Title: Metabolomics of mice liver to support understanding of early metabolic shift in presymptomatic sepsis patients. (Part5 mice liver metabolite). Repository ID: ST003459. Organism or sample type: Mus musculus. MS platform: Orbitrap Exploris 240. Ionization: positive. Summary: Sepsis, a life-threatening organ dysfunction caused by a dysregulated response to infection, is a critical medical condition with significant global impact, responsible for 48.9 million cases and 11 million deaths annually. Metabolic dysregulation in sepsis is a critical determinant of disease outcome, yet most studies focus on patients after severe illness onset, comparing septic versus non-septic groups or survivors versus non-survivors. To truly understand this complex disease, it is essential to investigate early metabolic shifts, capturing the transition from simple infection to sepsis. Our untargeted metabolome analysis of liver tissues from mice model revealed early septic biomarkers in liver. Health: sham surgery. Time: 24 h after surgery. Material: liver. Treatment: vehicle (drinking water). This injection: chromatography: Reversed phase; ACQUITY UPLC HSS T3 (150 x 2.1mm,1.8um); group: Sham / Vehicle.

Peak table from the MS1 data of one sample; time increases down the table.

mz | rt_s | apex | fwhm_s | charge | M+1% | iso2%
888.231 | 432 | 4.3e5 | 3 | 2 | 122 | -
921.644 | 432 | 4.3e5 | 3 | - | - | -
659.856 | 432 | 4.2e5 | 3 | - | - | -
716.380 | 432 | 4.0e5 | 3 | 3 | 141 | -
713.085 | 432 | 3.9e5 | 3 | - | - | -
713.185 | 432 | 3.8e5 | 3 | - | - | -
921.357 | 432 | 3.8e5 | 3 | - | - | -
899.472 | 432 | 3.6e5 | 3 | - | - | -
660.057 | 432 | 3.6e5 | 3 | - | - | -
795.864 | 432 | 3.6e5 | 3 | - | - | -
646.625 | 432 | 3.0e5 | 7 | - | - | -
163.977 | 432 | 2.5e5 | 107 | - | - | -
761.747 | 432 | 2.5e5 | 3 | - | - | -
646.444 | 432 | 2.4e5 | 3 | - | - | -
921.930 | 432 | 2.4e5 | 5 | - | - | -
84.960 | 432 | 2.2e5 | 92 | - | - | -
573.287 | 432 | 2.1e5 | 5 | - | - | -
811.808 | 432 | 1.9e5 | 7 | - | - | -
88.968 | 432 | 1.8e5 | 56 | - | - | -
790.318 | 433 | 1.0e6 | 3 | - | - | -
789.651 | 433 | 8.0e5 | 3 | - | - | -
888.607 | 433 | 7.4e5 | 3 | - | - | -
858.235 | 433 | 7.1e5 | 3 | - | - | -
888.357 | 433 | 6.2e5 | 3 | 2 | 58 | -
713.286 | 433 | 5.7e5 | 3 | - | - | -
857.987 | 433 | 5.6e5 | 3 | 2 | 97 | -
273.167 | 433 | 4.8e5 | 5 | - | - | -
711.488 | 433 | 4.7e5 | 3 | - | - | -
840.479 | 433 | 4.5e5 | 3 | - | - | -
806.565 | 433 | 4.2e5 | 3 | - | - | -
672.584 | 433 | 4.0e5 | 3 | - | - | -
770.404 | 433 | 3.8e5 | 3 | - | - | -
686.991 | 433 | 3.7e5 | 3 | - | - | -
857.736 | 433 | 3.5e5 | 3 | - | - | -
790.543 | 433 | 3.5e5 | 3 | - | - | -
643.407 | 433 | 3.5e5 | 3 | - | - | -
899.722 | 433 | 3.4e5 | 3 | - | - | -
686.390 | 433 | 3.1e5 | 3 | - | - | -
789.543 | 433 | 3.1e5 | 3 | - | - | -
659.756 | 433 | 2.7e5 | 3 | - | - | -
698.745 | 433 | 2.3e5 | 3 | 3 | 76 | -
179.064 | 433 | 1.3e5 | 4 | - | - | -
686.591 | 433 | 4.8e5 | 3 | - | - | -
756.627 | 433 | 3.8e5 | 6 | - | - | -
117.091 | 433 | 2.6e5 | 6 | - | - | -
207.159 | 433 | 2.5e5 | 4 | - | - | -
207.099 | 433 | 1.9e5 | 3 | - | - | -
315.168 | 434 | 9.5e5 | 3 | - | - | -
74.096 | 434 | 6.2e5 | 93 | - | - | -
898.495 | 434 | 4.7e5 | 3 | - | - | -
686.792 | 434 | 4.5e5 | 3 | - | - | -
167.107 | 434 | 3.5e5 | 13 | - | - | -
645.345 | 434 | 3.1e5 | 5 | - | - | -
211.133 | 434 | 2.5e5 | 10 | - | - | -
197.117 | 434 | 2.3e5 | 5 | - | - | -
710.270 | 435 | 7.4e5 | 3 | - | - | -
827.645 | 435 | 6.6e5 | 3 | - | - | -
746.852 | 435 | 5.9e5 | 3 | - | - | -
746.567 | 435 | 4.6e5 | 3 | - | - | -
746.996 | 435 | 4.5e5 | 3 | - | - | -
709.552 | 435 | 3.9e5 | 3 | - | - | -
101.060 | 435 | 3.4e5 | 6 | - | - | -
304.894 | 435 | 2.0e5 | 18 | - | - | -
871.159 | 435 | 7.0e5 | 3 | - | - | -
746.710 | 435 | 6.0e5 | 3 | - | - | -
711.842 | 435 | 6.0e5 | 3 | - | - | -
871.327 | 435 | 5.2e5 | 3 | - | - | -
711.985 | 435 | 5.2e5 | 3 | - | - | -
712.129 | 435 | 4.1e5 | 3 | - | - | -
909.838 | 435 | 4.1e5 | 3 | - | - | -
871.497 | 435 | 3.7e5 | 3 | - | - | -
812.318 | 435 | 2.9e5 | 4 | - | - | -
818.648 | 435 | 2.9e5 | 4 | - | - | -
818.474 | 435 | 2.9e5 | 3 | - | - | -
236.907 | 435 | 1.7e5 | 20 | - | - | -
164.984 | 435 | 1.6e5 | 29 | - | - | -
830.315 | 436 | 8.0e5 | 4 | 3 | 101 | -
830.148 | 436 | 7.3e5 | 3 | 3 | 128 | -
779.856 | 436 | 4.9e5 | 3 | - | - | -
336.166 | 436 | 4.9e5 | 3 | - | - | -
90.977 | 436 | 2.2e5 | 21 | - | - | -
88.021 | 437 | 9.8e5 | 3 | - | - | -
179.107 | 437 | 9.3e5 | 3 | - | - | -
761.570 | 437 | 4.9e5 | 3 | - | - | -
133.101 | 437 | 4.8e5 | 3 | - | - | -
93.070 | 437 | 4.0e5 | 3 | - | - | -
888.159 | 437 | 3.1e5 | 3 | 2 | 107 | -
151.112 | 437 | 7.7e5 | 3 | - | - | -
203.128 | 437 | 6.6e5 | 3 | - | - | -
150.969 | 437 | 6.0e5 | 163 | - | - | -
171.102 | 437 | 5.6e5 | 3 | - | - | -
223.130 | 437 | 5.1e5 | 3 | - | - | -
202.144 | 437 | 4.5e5 | 3 | - | - | -
183.102 | 437 | 4.1e5 | 4 | - | - | -
123.117 | 437 | 3.6e5 | 4 | - | - | -
794.445 | 438 | 7.1e5 | 3 | - | - | -
796.446 | 438 | 4.9e5 | 3 | - | - | -
928.683 | 439 | 5.2e5 | 3 | - | - | -
796.300 | 439 | 5.1e5 | 2 | - | - | -
796.014 | 439 | 4.2e5 | 3 | - | - | -
173.117 | 439 | 4.1e5 | 3 | - | - | -
155.107 | 440 | 9.4e5 | 5 | - | - | -
195.099 | 440 | 6.5e5 | 3 | - | - | -
839.751 | 441 | 8.5e5 | 3 | - | - | -
826.945 | 441 | 8.0e5 | 3 | - | - | -
761.158 | 441 | 6.6e5 | 5 | - | - | -
819.434 | 442 | 9.7e5 | 5 | - | - | -
803.858 | 442 | 6.7e5 | 5 | - | - | -
839.173 | 443 | 9.2e5 | 4 | - | - | -
903.728 | 443 | 6.8e5 | 3 | - | - | -
191.972 | 443 | 5.0e5 | 31 | - | - | -
834.976 | 443 | 5.5e5 | 6 | - | - | -
222.146 | 444 | 9.0e5 | 3 | - | - | -
805.316 | 446 | 1.1e6 | 5 | - | - | -
809.186 | 447 | 7.2e5 | 6 | - | - | -
798.210 | 448 | 9.5e5 | 6 | - | - | -
806.151 | 448 | 6.1e5 | 7 | - | - | -
857.228 | 449 | 9.7e5 | 5 | - | - | -
734.822 | 449 | 7.6e5 | 3 | - | - | -
810.525 | 449 | 5.9e5 | 6 | - | - | -
203.086 | 450 | 7.8e5 | 13 | - | - | -
839.509 | 450 | 7.2e5 | 5 | - | - | -
770.839 | 451 | 9.5e5 | 3 | - | - | -
236.072 | 454 | 9.5e5 | 3 | - | - | -
839.441 | 454 | 3.2e5 | 4 | - | - | -
158.027 | 455 | 9.3e5 | 3 | - | - | -
197.152 | 455 | 5.1e5 | 3 | - | - | -
83.085 | 455 | 3.6e5 | 3 | - | - | -
749.534 | 455 | 3.2e5 | 6 | - | - | -
268.188 | 455 | 8.9e5 | 3 | - | - | -
236.162 | 455 | 5.6e5 | 3 | - | - | -
179.143 | 455 | 2.5e5 | 3 | - | - | -
347.170 | 456 | 1.0e6 | 3 | - | - | -
238.179 | 457 | 4.1e5 | 5 | - | - | -
185.117 | 457 | 3.3e5 | 9 | - | - | -
505.317 | 459 | 7.3e5 | 3 | - | - | -
549.344 | 459 | 7.1e5 | 3 | - | - | -
205.122 | 460 | 6.1e5 | 3 | - | - | -
186.149 | 460 | 5.1e5 | 3 | - | - | -
95.086 | 460 | 2.3e5 | 5 | - | - | -
337.116 | 461 | 8.1e5 | 3 | - | - | -
315.134 | 461 | 5.7e5 | 3 | - | - | -
187.133 | 461 | 3.3e5 | 3 | - | - | -
169.122 | 461 | 3.0e5 | 6 | - | - | -
163.075 | 461 | 9.6e5 | 3 | - | - | -
384.296 | 461 | 5.1e5 | 4 | - | - | -
367.269 | 461 | 4.6e5 | 3 | - | - | -
201.149 | 461 | 3.1e5 | 5 | - | - | -
257.211 | 463 | 2.8e5 | 6 | - | - | -
235.169 | 463 | 2.7e5 | 3 | - | - | -
329.005 | 463 | 2.4e5 | 5 | - | - | -
217.122 | 463 | 1.1e6 | 3 | - | - | -
273.110 | 463 | 5.0e5 | 3 | - | - | -
314.850 | 463 | 2.8e5 | 10 | - | - | -
95.085 | 465 | 6.4e5 | 5 | - | - | -
246.222 | 465 | 4.5e5 | 3 | - | - | -
199.180 | 465 | 3.9e5 | 5 | - | - | -
227.212 | 466 | 7.5e5 | 3 | - | - | -
289.141 | 466 | 3.7e5 | 6 | - | - | -
151.148 | 466 | 3.0e5 | 4 | - | - | -
109.101 | 467 | 1.0e6 | 5 | - | - | -
235.133 | 467 | 1.0e6 | 7 | - | - | -
241.178 | 467 | 4.5e5 | 3 | - | - | -
255.159 | 467 | 4.4e5 | 3 | - | - | -
155.107 | 468 | 6.4e5 | 8 | - | - | -
217.143 | 468 | 2.8e5 | 4 | - | - | -
123.080 | 468 | 2.3e5 | 24 | - | - | -
213.148 | 468 | 1.9e5 | 4 | - | - | -
346.222 | 469 | 8.6e5 | 3 | - | - | -
269.174 | 469 | 2.3e5 | 5 | - | - | -
191.164 | 469 | 4.6e5 | 3 | - | - | -
219.138 | 469 | 3.4e5 | 4 | - | - | -
240.196 | 470 | 5.2e5 | 3 | - | - | -
183.138 | 470 | 2.7e5 | 11 | - | - | -
99.044 | 470 | 2.0e5 | 3 | - | - | -
170.154 | 471 | 8.4e5 | 3 | - | - | -
237.157 | 471 | 6.7e5 | 3 | - | - | -
241.141 | 471 | 5.8e5 | 3 | - | - | -
215.164 | 471 | 5.2e5 | 5 | - | - | -
450.825 | 471 | 1.7e5 | 57 | - | - | -
265.104 | 471 | 9.6e5 | 3 | - | - | -
308.170 | 471 | 5.5e5 | 4 | - | - | -
81.070 | 471 | 5.3e5 | 3 | - | - | -
197.154 | 471 | 3.2e5 | 16 | - | - | -
185.154 | 471 | 2.6e5 | 5 | - | - | -
187.126 | 471 | 2.2e5 | 59 | - | - | -
123.117 | 471 | 1.8e5 | 4 | - | - | -
317.243 | 472 | 6.6e5 | 3 | - | - | -
237.147 | 472 | 4.9e5 | 5 | - | - | -
102.091 | 472 | 2.4e5 | 12 | - | - | -
304.894 | 473 | 4.1e5 | 76 | - | - | -
348.990 | 473 | 6.6e5 | 3 | - | - | -
350.987 | 473 | 6.4e5 | 3 | - | - | -
254.994 | 473 | 6.0e5 | 3 | - | - | -
98.984 | 473 | 5.3e5 | 3 | - | - | -
176.989 | 473 | 4.4e5 | 3 | - | - | -
236.907 | 473 | 3.2e5 | 75 | - | - | -
245.100 | 473 | 2.2e5 | 58 | - | - | -
392.228 | 474 | 4.5e5 | 3 | - | - | -
244.206 | 474 | 3.3e5 | 3 | - | - | -
223.116 | 475 | 1.7e5 | 5 | - | - | -
202.180 | 476 | 6.7e5 | 3 | - | - | -
361.327 | 476 | 6.7e5 | 20 | - | - | -
266.139 | 476 | 4.2e5 | 3 | - | - | -
210.185 | 476 | 2.3e5 | 3 | - | - | -
179.143 | 476 | 1.8e5 | 5 | - | - | -
123.117 | 476 | 1.7e5 | 57 | - | - | -
242.211 | 477 | 5.0e5 | 3 | - | - | -
169.086 | 477 | 1.8e5 | 4 | - | - | -
169.122 | 477 | 1.3e5 | 19 | - | - | -
620.292 | 477 | 8.0e5 | 3 | - | - | -
263.164 | 477 | 1.8e5 | 5 | - | - | -
396.274 | 478 | 3.5e5 | 3 | - | - | -
163.075 | 478 | 1.8e5 | 5 | - | - | -
183.174 | 478 | 1.4e5 | 30 | - | - | -
309.204 | 479 | 5.9e5 | 4 | - | - | -
97.101 | 479 | 5.0e5 | 4 | - | - | -
179.107 | 479 | 4.0e5 | 3 | - | - | -
177.127 | 479 | 4.0e5 | 4 | - | - | -
299.062 | 479 | 1.9e5 | 6 | - | - | -
174.128 | 479 | 1.1e5 | 6 | - | - | -
427.317 | 479 | 3.7e5 | 3 | - | - | -
277.179 | 479 | 3.3e5 | 4 | - | - | -
205.159 | 479 | 3.0e5 | 4 | - | - | -
187.148 | 479 | 2.8e5 | 3 | - | - | -
382.837 | 479 | 2.5e5 | 65 | - | - | -
217.143 | 479 | 2.0e5 | 5 | - | - | -
382.300 | 479 | 1.9e5 | 16 | - | - | -
255.158 | 479 | 1.9e5 | 4 | - | - | -
269.174 | 479 | 1.7e5 | 18 | - | - | -
207.174 | 479 | 1.5e5 | 8 | - | - | -
376.298 | 480 | 6.6e5 | 20 | - | - | -
223.169 | 480 | 2.9e5 | 23 | - | - | -
213.149 | 480 | 3.5e5 | 6 | - | - | -
213.185 | 480 | 2.0e5 | 17 | - | - | -
307.188 | 480 | 2.0e5 | 3 | - | - | -
153.127 | 480 | 1.9e5 | 3 | - | - | -
228.269 | 481 | 7.5e5 | 3 | - | - | -
267.195 | 481 | 2.8e5 | 14 | - | - | -
339.215 | 481 | 2.6e5 | 3 | - | - | -
285.206 | 481 | 2.6e5 | 5 | - | - | -
297.242 | 481 | 2.6e5 | 5 | - | - | -
231.159 | 481 | 2.0e5 | 7 | - | - | -
759.569 | 481 | 1.6e5 | 5 | - | - | -
295.190 | 482 | 4.1e5 | 3 | - | - | -
318.281 | 482 | 4.0e5 | 3 | - | - | -
355.246 | 482 | 3.0e5 | 3 | - | - | -
279.232 | 482 | 1.9e5 | 4 | - | - | -
198.185 | 482 | 4.2e5 | 3 | - | - | -
249.148 | 482 | 2.3e5 | 8 | - | - | -
203.081 | 482 | 1.5e5 | 6 | - | - | -
288.290 | 484 | 9.8e5 | 6 | - | - | -
381.298 | 484 | 7.8e5 | 14 | - | - | -
227.201 | 484 | 7.4e5 | 3 | - | - | -
341.305 | 484 | 2.5e5 | 11 | - | - | -
183.138 | 484 | 1.2e5 | 8 | - | - | -
446.254 | 484 | 9.5e5 | 2 | - | - | -
437.194 | 484 | 5.3e5 | 3 | - | - | -
119.086 | 484 | 4.8e5 | 3 | - | - | -
369.384 | 484 | 3.7e5 | 19 | - | - | -
173.154 | 484 | 3.5e5 | 4 | - | - | -
184.170 | 484 | 3.4e5 | 3 | - | - | -
217.106 | 484 | 2.1e5 | 24 | - | - | -
117.091 | 484 | 1.5e5 | 24 | - | - | -
177.993 | 484 | 1.1e5 | 5 | - | - | -
616.177 | 485 | 3.6e5 | 3 | - | - | -
271.188 | 485 | 3.0e5 | 4 | - | - | -
251.173 | 485 | 2.5e5 | 3 | - | - | -
115.112 | 485 | 2.3e5 | 3 | - | - | -
215.164 | 485 | 1.6e5 | 4 | - | - | -
255.157 | 485 | 1.5e5 | 6 | - | - | -
219.138 | 486 | 7.6e5 | 4 | - | - | -
254.211 | 486 | 4.4e5 | 3 | - | - | -
620.364 | 486 | 4.2e5 | 3 | - | - | -
272.222 | 486 | 2.7e5 | 3 | - | - | -
230.248 | 486 | 7.8e5 | 3 | - | - | -
214.253 | 487 | 4.9e5 | 4 | - | - | -
283.188 | 487 | 2.4e5 | 4 | - | - | -
217.122 | 487 | 2.4e5 | 6 | - | - | -
87.077 | 487 | 2.3e5 | 22 | - | - | -
243.195 | 487 | 1.9e5 | 11 | - | - | -
225.185 | 487 | 1.5e5 | 50 | - | - | -
251.163 | 487 | 1.3e5 | 12 | - | - | -
111.080 | 487 | 9.8e4 | 6 | - | - | -
129.055 | 488 | 7.3e5 | 3 | - | - | -
331.217 | 488 | 3.1e5 | 3 | - | - | -
377.301 | 488 | 2.2e5 | 15 | - | - | -
226.217 | 488 | 1.8e5 | 3 | - | - | -
249.146 | 488 | 8.2e5 | 3 | - | - | -
189.112 | 488 | 7.5e5 | 3 | - | - | -
706.329 | 488 | 5.1e5 | 3 | - | - | -
253.180 | 488 | 4.3e5 | 5 | - | - | -
143.070 | 488 | 4.1e5 | 3 | - | - | -
195.138 | 488 | 3.9e5 | 5 | - | - | -
111.044 | 488 | 2.7e5 | 3 | - | - | -
149.132 | 488 | 2.5e5 | 5 | - | - | -
153.091 | 488 | 1.7e5 | 12 | - | - | -
115.075 | 488 | 1.5e5 | 6 | - | - | -
127.956 | 488 | 1.2e5 | 8 | - | - | -
172.152 | 488 | 1.1e5 | 9 | - | - | -
141.091 | 488 | 1.1e5 | 10 | - | - | -
88.112 | 488 | 9.5e4 | 6 | - | - | -
125.096 | 488 | 9.3e4 | 5 | - | - | -
135.117 | 489 | 4.0e5 | 4 | - | - | -
177.127 | 489 | 3.8e5 | 4 | - | - | -
253.141 | 489 | 3.0e5 | 4 | - | - | -
153.127 | 489 | 3.0e5 | 3 | - | - | -
149.060 | 489 | 2.9e5 | 3 | - | - | -
149.096 | 489 | 2.5e5 | 3 | - | - | -
219.174 | 489 | 2.3e5 | 17 | - | - | -
239.201 | 489 | 2.1e5 | 4 | - | - | -
333.300 | 489 | 1.3e5 | 7 | - | - | -
183.078 | 489 | 1.2e5 | 14 | - | - | -
277.180 | 490 | 9.8e5 | 3 | - | - | -
310.235 | 490 | 8.4e5 | 3 | - | - | -
135.080 | 490 | 4.1e5 | 3 | - | - | -
294.206 | 490 | 3.1e5 | 3 | - | - | -
294.183 | 490 | 2.1e5 | 3 | - | - | -
130.086 | 490 | 1.2e5 | 59 | - | - | -
294.920 | 490 | 3.5e5 | 8 | - | - | -
387.193 | 490 | 2.7e5 | 3 | - | - | -
182.009 | 490 | 2.0e5 | 3 | - | - | -
371.316 | 490 | 1.1e5 | 9 | - | - | -
85.065 | 491 | 1.4e5 | 16 | - | - | -
151.112 | 491 | 9.8e4 | 5 | - | - | -
174.128 | 492 | 1.2e5 | 9 | - | - | -
247.227 | 492 | 1.1e5 | 8 | - | - | -
98.096 | 492 | 9.7e4 | 3 | - | - | -
252.172 | 492 | 3.5e5 | 3 | - | - | -
217.162 | 492 | 1.9e5 | 9 | - | - | -
311.128 | 493 | 6.3e5 | 3 | - | - | -
223.075 | 493 | 3.0e5 | 3 | - | - | -
451.354 | 493 | 2.3e5 | 3 | - | - | -
356.186 | 493 | 2.2e5 | 5 | - | - | -
363.099 | 493 | 2.2e5 | 5 | - | - | -
759.574 | 493 | 1.2e5 | 6 | - | - | -
295.227 | 493 | 1.1e5 | 6 | - | - | -
654.259 | 493 | 1.0e5 | 8 | - | - | -
291.253 | 493 | 8.2e4 | 3 | - | - | -
230.248 | 494 | 4.2e5 | 4 | - | - | -
314.850 | 494 | 2.8e5 | 59 | - | - | -
358.222 | 494 | 1.8e5 | 3 | - | - | -
131.961 | 494 | 1.0e5 | 5 | - | - | -
225.132 | 494 | 9.8e4 | 5 | - | - | -
177.055 | 494 | 7.1e5 | 3 | - | - | -
129.127 | 494 | 3.8e5 | 3 | - | - | -
173.078 | 494 | 1.6e5 | 45 | - | - | -
711.941 | 494 | 1.5e5 | 4 | - | - | -
71.086 | 494 | 1.3e5 | 18 | - | - | -
667.916 | 495 | 5.4e5 | 3 | - | - | -
689.427 | 495 | 4.7e5 | 3 | - | - | -
251.128 | 495 | 4.3e5 | 3 | - | - | -
217.143 | 495 | 2.2e5 | 10 | - | - | -
279.232 | 495 | 1.2e5 | 12 | - | - | -
115.038 | 495 | 1.1e5 | 8 | - | - | -
111.117 | 496 | 8.8e5 | 5 | - | - | -
239.162 | 496 | 8.7e5 | 5 | - | - | -
304.300 | 496 | 8.0e5 | 3 | - | - | -
263.082 | 496 | 5.3e5 | 4 | - | - | -
342.170 | 496 | 2.4e5 | 4 | - | - | -
344.228 | 496 | 1.6e5 | 45 | - | - | -
88.112 | 496 | 1.3e5 | 5 | - | - | -
200.173 | 496 | 1.2e5 | 12 | - | - | -
207.174 | 496 | 1.1e5 | 9 | - | - | -
315.093 | 496 | 9.4e5 | 3 | - | - | -
224.063 | 496 | 5.5e5 | 3 | - | - | -
229.143 | 496 | 5.3e5 | 3 | - | - | -
99.008 | 496 | 2.7e5 | 3 | - | - | -
343.209 | 496 | 2.5e5 | 3 | - | - | -
107.085 | 496 | 1.5e5 | 29 | - | - | -
447.283 | 497 | 7.6e5 | 3 | - | - | -
337.075 | 497 | 7.3e5 | 3 | - | - | -
744.454 | 497 | 6.5e5 | 3 | - | - | -
297.204 | 497 | 5.9e5 | 61 | - | - | -
332.120 | 497 | 5.7e5 | 3 | - | - | -
788.479 | 497 | 5.0e5 | 3 | - | - | -
430.888 | 497 | 5.0e5 | 3 | - | - | -
299.062 | 497 | 4.7e5 | 3 | - | - | -
225.061 | 497 | 4.6e5 | 3 | - | - | -
425.270 | 497 | 4.5e5 | 3 | - | - | -
832.507 | 497 | 4.2e5 | 3 | - | - | -
432.886 | 497 | 3.8e5 | 3 | - | - | -
288.253 | 497 | 3.7e5 | 3 | - | - | -
428.892 | 497 | 2.9e5 | 3 | - | - | -
290.209 | 497 | 2.6e5 | 5 | - | - | -
454.867 | 497 | 1.8e5 | 3 | - | - | -
298.877 | 497 | 1.1e5 | 11 | - | - | -
444.808 | 497 | 1.1e5 | 36 | - | - | -
285.242 | 497 | 9.6e4 | 5 | - | - | -
268.227 | 498 | 6.4e5 | 5 | - | - | -
700.428 | 498 | 5.3e5 | 3 | - | - | -
656.401 | 498 | 4.6e5 | 3 | - | - | -
217.068 | 498 | 1.1e5 | 7 | - | - | -
194.116 | 498 | 1.9e5 | 57 | - | - | -
724.186 | 498 | 1.4e5 | 4 | - | - | -
325.201 | 499 | 5.1e5 | 4 | - | - | -
337.272 | 499 | 3.5e5 | 11 | - | - | -
711.441 | 499 | 2.5e5 | 8 | - | - | -
567.364 | 499 | 1.5e5 | 3 | - | - | -
667.414 | 500 | 7.6e5 | 4 | 2 | 74 | -
